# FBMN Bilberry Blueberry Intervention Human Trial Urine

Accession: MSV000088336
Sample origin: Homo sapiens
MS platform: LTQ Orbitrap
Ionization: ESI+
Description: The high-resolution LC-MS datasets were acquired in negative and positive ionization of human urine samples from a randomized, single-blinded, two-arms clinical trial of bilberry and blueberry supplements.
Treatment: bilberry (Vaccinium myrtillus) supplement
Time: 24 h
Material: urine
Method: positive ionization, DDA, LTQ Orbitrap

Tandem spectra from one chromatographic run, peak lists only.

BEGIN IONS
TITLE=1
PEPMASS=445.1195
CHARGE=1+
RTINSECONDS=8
120.1040 13
194.8059 11
194.8290 12
194.8800 14
194.9345 13
270.2336 17
341.1294 40
352.9585 13
409.3468 13
429.0880 100
END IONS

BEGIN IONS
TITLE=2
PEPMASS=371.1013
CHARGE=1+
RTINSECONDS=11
120.1045 10
194.8220 11
194.8548 9
194.8829 13
194.9631 10
270.2231 11
341.1454 14
341.1854 26
343.0647 12
355.0695 100
END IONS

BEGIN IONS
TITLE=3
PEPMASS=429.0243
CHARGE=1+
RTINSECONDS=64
194.7909 5
194.8176 5
194.8605 4
236.9976 100
318.9211 4
341.0167 8
341.1962 15
343.0645 4
352.9668 4
359.0291 7
END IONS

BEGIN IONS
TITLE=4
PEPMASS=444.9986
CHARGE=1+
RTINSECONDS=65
194.7935 8
194.8332 6
194.9091 6
194.9645 7
252.9720 100
322.1884 6
341.1917 24
343.0723 7
426.9792 10
429.0872 17
END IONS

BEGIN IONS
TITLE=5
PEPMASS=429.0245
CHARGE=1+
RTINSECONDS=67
143.0252 9
194.8068 10
194.9021 8
194.9196 7
236.9978 100
318.9205 11
341.0171 28
341.1905 29
343.0671 10
359.0271 21
END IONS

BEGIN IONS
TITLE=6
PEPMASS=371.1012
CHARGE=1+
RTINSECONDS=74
143.0230 13
194.7926 16
194.8750 15
194.8853 13
194.9407 18
195.0216 12
341.1082 11
341.1668 45
343.0645 12
355.0691 100
END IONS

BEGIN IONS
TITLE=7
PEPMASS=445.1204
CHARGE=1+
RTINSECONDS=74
143.0230 13
168.1039 11
194.7696 12
194.7960 12
194.8252 17
194.8899 14
194.9661 14
341.1608 55
343.0663 13
429.0883 100
END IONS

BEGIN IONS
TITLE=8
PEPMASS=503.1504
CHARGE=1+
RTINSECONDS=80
182.0808 15
194.8258 12
194.9779 13
195.0547 9
281.0511 20
304.0660 12
322.0763 100
341.1740 34
343.0509 12
466.9335 16
END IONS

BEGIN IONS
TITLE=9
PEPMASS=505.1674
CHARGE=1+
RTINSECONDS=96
143.0179 16
153.0403 46
194.7817 15
194.8146 12
194.8599 13
194.9692 14
285.0826 100
322.1069 12
341.1512 47
466.9492 19
END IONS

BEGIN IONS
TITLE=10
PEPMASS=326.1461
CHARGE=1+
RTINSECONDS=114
143.0205 5
150.0552 5
194.1032 100
194.7792 5
194.8269 6
194.8523 6
194.8767 6
194.8954 6
194.9326 9
322.0358 4
END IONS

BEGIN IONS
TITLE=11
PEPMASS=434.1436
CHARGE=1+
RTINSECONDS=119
120.1044 7
194.7944 8
194.8136 7
194.8893 8
194.9516 9
195.0309 7
258.1119 100
270.2328 9
341.1582 26
343.0728 7
END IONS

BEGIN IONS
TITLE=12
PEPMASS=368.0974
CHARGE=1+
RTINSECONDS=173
194.7787 6
194.8107 9
194.8606 6
194.9192 5
194.9405 6
194.9500 5
206.0444 100
322.1276 6
341.1823 26
343.0965 9
END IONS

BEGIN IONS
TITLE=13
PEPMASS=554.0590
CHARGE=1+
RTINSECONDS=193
194.8155 13
194.8302 15
194.8738 15
194.9532 16
341.1459 22
341.1836 43
343.0821 21
378.0262 100
466.9701 35
474.9160 12
END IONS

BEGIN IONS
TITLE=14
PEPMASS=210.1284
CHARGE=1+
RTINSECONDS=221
191.0891 27
192.0953 100
193.1016 48
END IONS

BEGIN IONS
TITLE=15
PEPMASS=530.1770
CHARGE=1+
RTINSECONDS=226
143.0205 6
188.0702 83
194.8003 5
194.8411 5
194.9301 5
205.0968 100
341.2254 20
343.0767 5
466.9667 11
474.9389 5
END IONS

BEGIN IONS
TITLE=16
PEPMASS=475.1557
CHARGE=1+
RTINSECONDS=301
194.8082 7
194.8814 6
194.9122 6
194.9689 6
221.0802 8
239.0911 100
341.1682 19
343.0788 6
354.1807 46
466.9716 10
END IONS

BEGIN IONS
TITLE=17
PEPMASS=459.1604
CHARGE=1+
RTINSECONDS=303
120.1052 9
194.7873 9
194.8251 9
194.8857 12
194.9439 10
195.0251 9
223.0961 100
322.1513 10
341.1808 34
399.1274 17
END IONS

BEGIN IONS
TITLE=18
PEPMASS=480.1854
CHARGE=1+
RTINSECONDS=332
120.1026 2
194.8068 2
203.0698 100
221.0804 7
270.2300 2
304.1180 2
304.1540 90
341.2327 7
379.1018 28
466.9348 4
END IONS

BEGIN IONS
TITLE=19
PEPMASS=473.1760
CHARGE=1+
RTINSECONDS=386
194.8705 5
194.9279 6
195.0181 5
195.1026 5
270.2010 5
297.1464 12
341.2239 19
343.0756 5
395.1332 100
466.9638 10
END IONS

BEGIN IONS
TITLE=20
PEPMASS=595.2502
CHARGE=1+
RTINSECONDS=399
180.1016 12
194.9939 3
270.2425 3
293.1861 14
305.1857 20
341.1911 10
343.0647 3
419.2169 100
466.9510 6
571.7534 6
END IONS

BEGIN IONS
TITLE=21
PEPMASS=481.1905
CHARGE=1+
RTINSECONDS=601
194.8670 9
194.8916 9
194.9909 13
195.0934 10
341.1702 8
341.2208 33
343.0692 13
401.2342 100
466.9543 22
474.9005 10
END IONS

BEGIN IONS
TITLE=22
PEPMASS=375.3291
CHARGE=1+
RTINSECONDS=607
143.0199 4
194.8109 5
194.8567 4
194.9768 4
195.0557 6
211.2055 23
313.2367 100
341.2384 18
341.3485 5
343.0731 5
END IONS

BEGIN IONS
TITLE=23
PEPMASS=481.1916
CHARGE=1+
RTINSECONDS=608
143.0204 10
194.8097 13
194.8254 13
194.9081 10
194.9558 16
341.2567 42
343.0643 12
401.2342 100
466.9493 24
474.9241 10
END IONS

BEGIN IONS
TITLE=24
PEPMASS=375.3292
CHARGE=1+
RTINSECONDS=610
194.8183 6
194.8382 7
194.9216 8
194.9791 8
195.0608 5
211.2052 28
270.2160 8
313.2366 100
341.2324 20
352.9332 5
END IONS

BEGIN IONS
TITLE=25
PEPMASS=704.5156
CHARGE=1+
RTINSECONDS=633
194.7786 11
194.8490 11
194.9412 11
341.2383 39
343.0803 12
466.9688 24
572.0811 17
672.4306 26
683.9073 11
687.4856 100
END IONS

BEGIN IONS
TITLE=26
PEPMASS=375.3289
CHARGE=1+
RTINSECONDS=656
194.8010 11
194.8629 16
194.9155 13
194.9593 10
194.9771 13
195.1334 13
211.2051 22
313.2366 100
341.2537 45
343.0547 12
END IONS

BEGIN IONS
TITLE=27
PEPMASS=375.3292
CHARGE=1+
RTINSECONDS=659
120.1013 13
194.8755 15
194.9173 18
194.9750 15
195.0542 18
211.2054 24
313.2369 100
341.2259 44
343.0665 17
352.9599 13
END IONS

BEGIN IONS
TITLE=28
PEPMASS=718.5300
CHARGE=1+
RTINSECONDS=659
195.0635 11
270.2046 12
341.2175 36
343.0626 10
352.9240 11
466.9463 19
571.6749 18
631.4984 10
672.3997 24
701.5033 100
END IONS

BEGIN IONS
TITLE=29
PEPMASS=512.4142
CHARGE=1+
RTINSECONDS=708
194.8329 14
194.9901 11
195.0693 14
341.2162 20
341.2476 43
341.2903 12
343.0640 16
466.9426 27
474.9271 11
495.3878 100
END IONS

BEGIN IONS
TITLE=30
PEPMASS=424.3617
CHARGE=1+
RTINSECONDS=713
120.0872 17
194.8086 14
194.8329 14
194.8738 13
194.9254 15
195.0042 14
270.1948 16
341.2393 51
343.0652 14
407.3356 100
END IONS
